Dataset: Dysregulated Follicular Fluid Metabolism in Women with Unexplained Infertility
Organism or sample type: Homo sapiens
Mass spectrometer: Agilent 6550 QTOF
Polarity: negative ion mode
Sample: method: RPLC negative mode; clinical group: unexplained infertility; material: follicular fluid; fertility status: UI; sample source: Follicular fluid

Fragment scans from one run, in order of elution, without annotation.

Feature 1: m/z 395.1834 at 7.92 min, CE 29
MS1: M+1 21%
170.8850:30
218.9820:65
226.9768:28
248.9944:29
254.9749:29
261.0150:29
290.9626:29
298.9698:29
314.9713:34
326.9815:27
328.9779:65
335.9678:25
341.1770:28
347.0035:46
350.9721:35
356.9554:52
378.9796:66
395.1839:1000

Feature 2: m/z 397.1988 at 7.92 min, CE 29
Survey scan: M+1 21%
112.9827:20
119.0851:21
150.0930:23
170.1756:30
190.9940:17
250.9878:15
253.1172:18
255.9772:26
256.7645:15
290.9510:30
290.9727:23
296.9446:19
328.9526:29
338.9806:17
340.1258:19
340.9733:27
345.9907:24
397.1968:1000

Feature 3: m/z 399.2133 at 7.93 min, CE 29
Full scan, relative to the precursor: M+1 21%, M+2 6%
103.0382:15
131.9981:14
170.0715:22
201.1248:22
243.0022:19
284.9911:16
292.9803:18
300.9539:18
301.0143:16
334.9673:28
340.9817:28
360.9815:24
363.2501:15
371.2357:21
378.9773:26
379.9799:15
380.9865:16
399.2136:1000

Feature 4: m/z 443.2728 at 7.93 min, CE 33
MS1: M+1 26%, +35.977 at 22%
115.0364:243
126.0273:781
127.0332:240
140.9936:214
144.0391:761
204.9757:207
215.9838:167
278.9803:160
313.2181:126
340.9654:131
357.2332:268
369.2355:473
381.2726:1000
382.2682:315
384.9828:127
397.2648:140
425.2540:174
443.2707:693

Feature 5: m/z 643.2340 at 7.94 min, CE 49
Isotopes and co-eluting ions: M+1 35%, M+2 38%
121.0007:664
144.8691:650
154.9264:810
164.9742:671
226.9877:648
228.0120:849
240.9833:1000
251.0047:713
260.0193:697
304.9747:659
325.0035:749
350.9640:636
360.9305:698
368.9648:648
372.9885:736
392.9760:655
396.9816:616
400.9855:911

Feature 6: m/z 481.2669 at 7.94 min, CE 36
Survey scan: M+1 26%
113.0205:401
115.0721:1000
121.0620:555
124.9812:499
166.9931:355
256.2313:649
272.9825:315
273.2092:342
278.9775:372
283.2022:706
318.9775:339
329.1926:583
331.2163:380
377.0305:304
397.2622:400
399.2858:441
402.9590:310
445.2800:360

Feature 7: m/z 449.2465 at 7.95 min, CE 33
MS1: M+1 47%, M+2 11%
168.0397:42
224.0647:83
227.1970:1000
228.2014:32
253.2122:49
449.2451:38

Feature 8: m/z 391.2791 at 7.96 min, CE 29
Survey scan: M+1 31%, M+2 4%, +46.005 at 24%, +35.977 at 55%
112.9725:43
130.9876:60
138.9255:35
146.9575:38
254.9803:36
266.9837:38
284.9805:46
302.9768:50
312.9724:33
329.2815:38
344.9701:45
345.2698:45
347.2891:40
352.9757:137
354.9721:41
372.9427:33
372.9834:38
391.2794:1000

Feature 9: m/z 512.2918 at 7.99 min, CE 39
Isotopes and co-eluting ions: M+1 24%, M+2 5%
152.9932:73
224.0641:88
227.1973:1000
228.2014:255

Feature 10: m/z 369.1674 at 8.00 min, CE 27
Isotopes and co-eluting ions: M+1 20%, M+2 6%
121.0616:42
147.0429:22
166.9860:16
216.9855:17
233.1867:33
236.9523:19
282.1801:19
288.9821:17
304.9786:17
311.0037:24
314.1406:44
328.9811:23
329.0081:19
332.9939:17
340.9782:21
349.9736:17
352.9928:29
369.1672:1000

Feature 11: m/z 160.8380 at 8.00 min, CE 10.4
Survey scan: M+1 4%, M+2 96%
101.0010:158
113.0012:70
116.9212:54
118.0232:59
142.9730:172
160.8374:1000

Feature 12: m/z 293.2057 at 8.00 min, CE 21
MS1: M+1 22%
108.9846:421
123.0020:433
165.1264:409
178.9900:449
192.1026:280
195.1253:337
211.0141:514
216.0996:302
244.9328:441
244.9790:543
256.0045:278
266.9840:499
273.9930:545
275.0095:375
276.9756:611
277.1497:285
277.2085:1000
293.2031:398

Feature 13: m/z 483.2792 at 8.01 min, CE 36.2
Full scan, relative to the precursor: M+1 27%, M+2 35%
125.0356:451
144.0292:475
192.9848:497
220.9950:386
227.1967:424
290.9781:597
306.9520:550
306.9713:506
328.9566:495
331.2104:478
336.0017:545
346.9703:430
378.9712:522
397.2717:686
399.2805:449
425.2227:414
449.2493:1000
450.2513:593

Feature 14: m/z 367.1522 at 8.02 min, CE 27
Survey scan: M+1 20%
128.9830:87
142.9860:86
237.1611:76
242.9931:74
265.1788:78
277.9959:80
280.9821:75
286.9907:73
296.2301:85
298.9826:89
314.9263:77
317.0135:77
318.9761:88
326.9705:210
328.9787:317
340.9774:82
346.9840:136
367.1505:1000

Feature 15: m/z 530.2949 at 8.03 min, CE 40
152.9923:61
224.0650:127
242.0765:32
252.9838:37
253.2125:534
254.2159:174
255.2275:1000
256.2308:232
302.9837:58
308.9901:47
340.9757:31
388.9736:45
404.9765:41

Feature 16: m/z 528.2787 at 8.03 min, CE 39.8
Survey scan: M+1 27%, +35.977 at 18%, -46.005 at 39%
152.9911:37
168.0355:30
224.0649:67
253.2121:1000
254.2133:201
255.2271:305
256.2323:59

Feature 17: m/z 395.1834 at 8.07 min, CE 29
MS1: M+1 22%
112.9038:23
116.9928:30
129.0819:31
176.1227:24
178.9867:40
180.9888:34
258.9967:44
273.9479:34
290.9815:56
298.1360:26
314.9823:25
317.1439:36
325.2055:26
336.9781:25
338.9807:48
351.0815:23
379.2427:30
395.1841:1000

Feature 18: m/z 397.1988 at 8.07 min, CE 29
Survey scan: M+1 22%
166.9839:19
170.1978:33
180.9848:16
215.9955:24
257.0030:29
309.9739:28
310.9676:25
318.9753:20
328.9823:22
338.9846:29
340.9825:46
353.2317:36
360.9838:22
378.8961:18
378.9764:65
380.9390:20
381.0137:20
397.1987:1000

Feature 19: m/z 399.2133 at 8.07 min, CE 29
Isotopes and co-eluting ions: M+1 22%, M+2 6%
100.9452:36
116.9944:24
150.9690:23
200.9921:26
202.9825:27
228.0010:23
228.9856:30
237.0110:33
266.9525:26
303.9665:22
309.9673:34
326.9788:23
339.9824:29
340.9735:37
341.0167:22
378.9610:24
378.9933:33
399.2128:1000

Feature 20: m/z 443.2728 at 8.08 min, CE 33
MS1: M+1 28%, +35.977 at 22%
118.9879:256
123.0790:217
126.0292:555
144.0390:910
216.9861:287
314.9833:259
325.2126:265
327.2260:274
357.2372:591
369.2026:254
369.2369:368
370.2412:249
381.2691:1000
382.2725:311
397.2706:271
404.9638:219
425.2629:287
443.2741:968

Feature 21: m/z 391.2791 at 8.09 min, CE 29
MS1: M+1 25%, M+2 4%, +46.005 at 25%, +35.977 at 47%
147.0415:45
164.8268:39
192.9866:71
238.0144:58
254.9711:43
256.9639:39
264.9849:43
288.9821:48
305.9806:41
330.9962:39
346.2789:42
347.2593:45
348.2946:70
352.9790:54
354.9779:50
372.9655:54
372.9863:51
391.2778:1000

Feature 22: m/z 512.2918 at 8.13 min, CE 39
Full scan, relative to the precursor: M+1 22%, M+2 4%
224.0623:58
227.1963:1000
228.2001:167
229.2036:52
241.2072:38

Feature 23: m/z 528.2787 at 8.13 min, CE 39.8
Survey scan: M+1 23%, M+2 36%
152.9910:48
224.0648:75
253.2116:1000
254.2141:217
255.2217:74

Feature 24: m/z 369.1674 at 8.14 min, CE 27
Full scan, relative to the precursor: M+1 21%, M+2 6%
134.9963:21
137.1159:20
195.0188:26
237.0856:21
266.9806:27
271.0098:19
282.9813:28
292.9784:30
304.9434:25
304.9788:36
308.9744:21
308.9966:23
325.2483:22
328.9461:19
348.9458:19
350.9840:27
352.9767:30
369.1674:1000

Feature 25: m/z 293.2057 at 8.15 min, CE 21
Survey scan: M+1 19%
113.0881:588
116.9886:720
161.0710:527
174.0080:506
178.9888:538
183.0049:778
183.1384:712
193.1444:525
203.9940:533
226.9462:853
228.9820:711
246.9897:877
256.9692:573
264.9848:795
273.9629:810
274.0037:456
276.9871:426
277.2152:1000

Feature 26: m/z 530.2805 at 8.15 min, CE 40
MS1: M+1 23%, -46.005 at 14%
152.9917:54
168.0378:63
224.0656:132
253.2111:1000
254.2157:162
255.2256:506
256.2286:69

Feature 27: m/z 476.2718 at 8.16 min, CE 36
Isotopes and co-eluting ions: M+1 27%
152.9921:47
168.0387:61
224.0641:83
253.2119:1000
254.2152:190
255.2278:38
279.2279:480
280.2293:114

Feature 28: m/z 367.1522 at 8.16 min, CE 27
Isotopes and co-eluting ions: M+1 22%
123.0778:106
132.9321:82
134.0305:108
138.9974:108
166.9972:125
170.9859:97
222.9914:84
286.9565:95
289.8299:85
304.9359:82
308.9854:159
310.9359:86
326.9810:149
328.9763:179
330.9756:113
350.9849:174
351.2390:90
367.1488:1000

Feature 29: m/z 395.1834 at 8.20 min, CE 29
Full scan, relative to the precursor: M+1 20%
108.9807:42
131.0077:50
223.1322:40
242.9644:46
246.9931:53
252.9827:39
265.9666:46
268.9775:46
278.9664:39
282.9762:42
290.9817:53
304.9709:40
319.1710:40
326.1561:41
328.9793:125
351.0168:42
357.9799:42
395.1842:1000

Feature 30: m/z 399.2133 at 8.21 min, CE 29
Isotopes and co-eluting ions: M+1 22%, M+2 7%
236.9940:31
262.0617:25
266.9798:57
272.9794:18
291.0039:24
302.9824:25
313.1379:27
328.9452:45
329.0092:28
340.9463:22
340.9759:61
352.9273:21
360.9845:19
362.9744:22
378.9715:53
379.9884:25
380.9700:22
399.2130:1000

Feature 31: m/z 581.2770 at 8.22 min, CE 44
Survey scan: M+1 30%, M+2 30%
101.0081:42
112.9819:1000
191.0044:45
224.0643:58
225.0140:33
227.0051:33
285.1182:34
299.2509:43
302.9778:38
314.9810:32
317.0072:34
328.9807:41
338.9814:34
350.9729:57
358.9728:81
378.9850:38
380.9932:33
400.9734:32

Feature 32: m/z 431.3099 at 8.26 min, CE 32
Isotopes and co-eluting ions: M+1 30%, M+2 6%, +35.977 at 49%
169.9895:41
307.0697:42
313.2039:46
314.9755:34
326.9831:32
331.1477:30
331.2216:1000
332.1689:45
332.2269:299
334.0055:33
340.9851:37
352.9897:40
354.9677:46
364.9793:41
375.0031:43
391.9778:46
431.3084:99

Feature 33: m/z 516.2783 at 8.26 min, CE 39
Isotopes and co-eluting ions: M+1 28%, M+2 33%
168.0377:63
224.0643:55
241.2112:1000
242.2158:208

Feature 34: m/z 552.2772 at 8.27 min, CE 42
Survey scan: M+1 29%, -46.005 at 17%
168.0394:38
224.0637:68
277.2123:135
278.2144:36
279.2276:1000
280.2299:164

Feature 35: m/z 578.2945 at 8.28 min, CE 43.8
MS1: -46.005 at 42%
112.9825:1000
127.0650:64
128.9919:69
152.9890:152
168.0257:138
168.0384:210
177.1550:71
221.1142:66
224.0637:282
225.0614:73
242.0735:104
259.2398:148
279.2305:79
294.9928:85
303.2266:897
304.2277:185
324.9843:76
326.9818:151

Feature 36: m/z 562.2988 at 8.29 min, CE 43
152.9916:34
168.0397:32
224.0637:108
242.0750:31
277.2104:109
279.2268:1000
280.2306:217

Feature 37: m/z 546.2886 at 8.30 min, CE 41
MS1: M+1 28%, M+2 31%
168.0365:54
185.0067:37
224.0665:97
225.2177:663
226.2221:159
244.9646:36
271.2216:1000
272.2269:234
302.9807:42
302.9943:41
314.9795:79
330.9716:39
334.9857:35
342.9765:61
343.0065:39
362.9782:38
364.9730:61
402.9752:40

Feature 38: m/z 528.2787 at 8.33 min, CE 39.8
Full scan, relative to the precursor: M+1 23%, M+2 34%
224.0639:86
253.2126:1000
254.2164:208
255.2272:132

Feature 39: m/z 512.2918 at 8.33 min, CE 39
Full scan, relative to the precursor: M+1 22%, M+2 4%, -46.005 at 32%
168.0120:36
168.0400:48
224.0614:138
227.1966:1000
228.1983:177
241.2097:203
242.0749:34

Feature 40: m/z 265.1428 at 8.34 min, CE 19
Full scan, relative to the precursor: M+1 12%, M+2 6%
120.9774:32
128.9909:26
178.9667:18
178.9908:34
180.0239:24
184.9931:19
185.8513:22
187.8217:31
194.9750:20
201.0309:23
210.8744:39
214.9892:36
224.9945:29
227.8734:23
228.8752:62
228.9862:39
246.9812:37
265.1420:1000

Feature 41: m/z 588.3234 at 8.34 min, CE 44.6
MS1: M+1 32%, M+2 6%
112.9820:118
152.9927:187
162.8351:83
162.9635:64
168.0389:175
171.0177:73
224.0389:118
224.0634:172
231.2097:137
232.2125:85
240.9795:121
242.0731:69
259.2394:156
268.9659:68
285.2192:66
303.2242:1000
304.2286:176
343.9819:74

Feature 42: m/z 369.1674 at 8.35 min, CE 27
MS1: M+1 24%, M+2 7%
116.9930:40
138.9972:49
187.9664:36
188.0450:49
204.9862:39
255.1918:34
264.9846:54
265.1426:32
266.9512:39
266.9790:43
267.1092:44
290.9691:35
290.9921:57
302.9333:31
336.1438:43
350.9833:38
352.9766:75
369.1668:1000

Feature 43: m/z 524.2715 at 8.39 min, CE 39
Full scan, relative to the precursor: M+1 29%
152.9925:44
168.0347:42
196.0338:46
224.0646:165
241.2120:504
242.0742:44
242.2148:96
253.2126:1000
303.2230:48

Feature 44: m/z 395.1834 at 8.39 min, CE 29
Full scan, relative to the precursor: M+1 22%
101.0221:99
125.8712:66
147.0377:93
178.9815:130
203.1383:109
232.9790:79
266.9837:67
270.9904:65
290.9825:74
296.9990:78
306.9925:64
309.9772:68
323.1896:127
325.2155:176
356.9704:120
378.9574:71
378.9742:74
395.1817:1000

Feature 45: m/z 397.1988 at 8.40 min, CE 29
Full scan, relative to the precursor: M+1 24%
129.0869:37
167.0414:36
173.9852:34
230.9835:77
248.9782:75
309.0027:40
318.9757:54
320.9937:52
325.2133:90
338.9745:40
340.9642:37
340.9781:57
358.9698:40
376.9718:49
376.9922:35
378.9235:58
378.9692:96
397.1975:1000

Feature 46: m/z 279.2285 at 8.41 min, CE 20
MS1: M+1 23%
128.9929:75
140.9767:69
142.9886:109
146.9867:83
176.9924:83
194.9816:64
200.9914:96
201.1021:93
210.9927:90
220.9840:96
222.9584:66
233.0014:76
239.9246:91
240.9867:67
260.9705:122
260.9911:81
261.2182:78
279.2255:1000

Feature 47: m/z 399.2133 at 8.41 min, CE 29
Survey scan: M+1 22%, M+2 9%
117.9965:55
126.8962:31
131.9979:29
178.0032:41
193.0158:30
218.9754:29
236.9893:40
290.9872:50
318.9753:37
328.9719:54
334.9771:29
338.9818:39
340.9768:42
352.9771:57
367.9953:29
380.9773:45
382.9424:45
399.2141:1000

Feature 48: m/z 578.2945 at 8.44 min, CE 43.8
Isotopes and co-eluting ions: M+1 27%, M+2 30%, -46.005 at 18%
112.9819:68
152.9942:79
168.0186:77
168.0406:160
186.9758:56
194.0325:56
205.1918:48
224.0636:306
242.0672:74
243.0759:41
244.9650:39
259.2390:167
303.2287:1000
304.1960:41
304.2305:241
335.9745:40
340.9583:40
396.9789:58

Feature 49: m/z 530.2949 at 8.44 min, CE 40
224.0660:86
242.0752:39
253.2123:188
255.2280:1000
256.2313:147
257.2344:32

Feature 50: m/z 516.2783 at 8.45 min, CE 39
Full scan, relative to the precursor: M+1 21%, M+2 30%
168.0409:41
224.0633:83
241.2117:1000
242.2146:159

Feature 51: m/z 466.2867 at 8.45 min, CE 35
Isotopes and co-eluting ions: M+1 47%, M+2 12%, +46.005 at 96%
152.9890:39
168.0374:73
241.1709:56
241.2113:1000
242.2129:133
242.9749:34
331.1789:40
331.2196:444
332.2179:81
388.9719:48
431.3077:59

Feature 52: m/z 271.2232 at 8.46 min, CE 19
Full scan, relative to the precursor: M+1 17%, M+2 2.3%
116.9888:97
148.9987:96
166.9883:127
203.8112:94
204.9789:148
205.0016:143
216.9805:188
224.1978:157
225.2171:1000
226.2200:122
233.0017:96
234.9962:123
250.9490:102
250.9929:115
252.9856:299
253.2081:120
253.9651:92
271.2253:587

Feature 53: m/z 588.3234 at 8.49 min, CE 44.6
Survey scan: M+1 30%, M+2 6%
103.0691:46
152.9946:92
153.9931:57
168.0396:123
224.0650:316
232.2066:66
242.0682:80
244.0780:51
259.2013:55
259.2374:109
303.2265:1000
304.2331:348
305.2385:81
316.0091:44
359.9625:55
402.9737:51
472.9784:50
528.9368:49

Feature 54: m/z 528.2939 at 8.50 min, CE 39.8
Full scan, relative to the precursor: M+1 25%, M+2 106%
152.9925:42
168.0397:114
224.0652:111
242.0733:48
253.2117:397
254.2151:76
255.2285:1000
256.2314:147
303.2261:54

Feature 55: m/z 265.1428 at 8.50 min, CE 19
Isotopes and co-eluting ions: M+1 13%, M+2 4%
116.9887:26
139.0168:51
140.9711:28
147.9846:24
150.0503:23
152.8026:18
178.9877:21
187.8648:47
190.9906:76
211.8621:27
216.9815:20
217.9917:16
226.9874:32
228.9851:29
244.9617:29
244.9781:41
245.0159:39
265.1431:1000

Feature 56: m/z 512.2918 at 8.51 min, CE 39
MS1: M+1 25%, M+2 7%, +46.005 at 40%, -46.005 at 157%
152.9932:67
167.0651:42
168.0374:69
171.0053:35
224.0653:185
225.0669:52
227.1969:1000
228.2011:279
241.2108:661
256.9414:46
266.9776:43
284.9896:57
304.9965:46
313.9698:46
326.9790:54
328.9791:45
340.9755:65
364.9766:41

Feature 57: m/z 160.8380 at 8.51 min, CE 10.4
117.9259:76
118.0079:144
118.8890:86
119.0238:211
142.9870:215
149.0565:71
160.8389:1000

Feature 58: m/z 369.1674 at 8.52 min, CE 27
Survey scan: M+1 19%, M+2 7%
100.9505:43
165.0880:52
170.9882:33
190.9858:37
206.1593:42
214.9896:46
228.9845:60
237.1348:33
248.9910:43
266.9796:55
288.9850:33
290.9882:53
292.9758:37
304.9779:41
313.0070:33
328.9824:37
350.9797:57
369.1674:1000

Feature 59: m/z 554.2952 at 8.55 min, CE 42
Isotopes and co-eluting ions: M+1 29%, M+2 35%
168.0387:33
224.0656:103
279.2293:1000
280.2318:164

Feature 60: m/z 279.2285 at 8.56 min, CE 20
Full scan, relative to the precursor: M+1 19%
140.9950:91
146.9767:85
152.9932:93
154.9870:91
163.0161:152
172.9805:96
174.9968:96
184.9883:62
187.0221:71
194.9633:104
216.9856:160
232.9780:93
235.8588:134
241.0085:81
254.9804:62
260.9707:69
265.1784:104
279.2254:1000
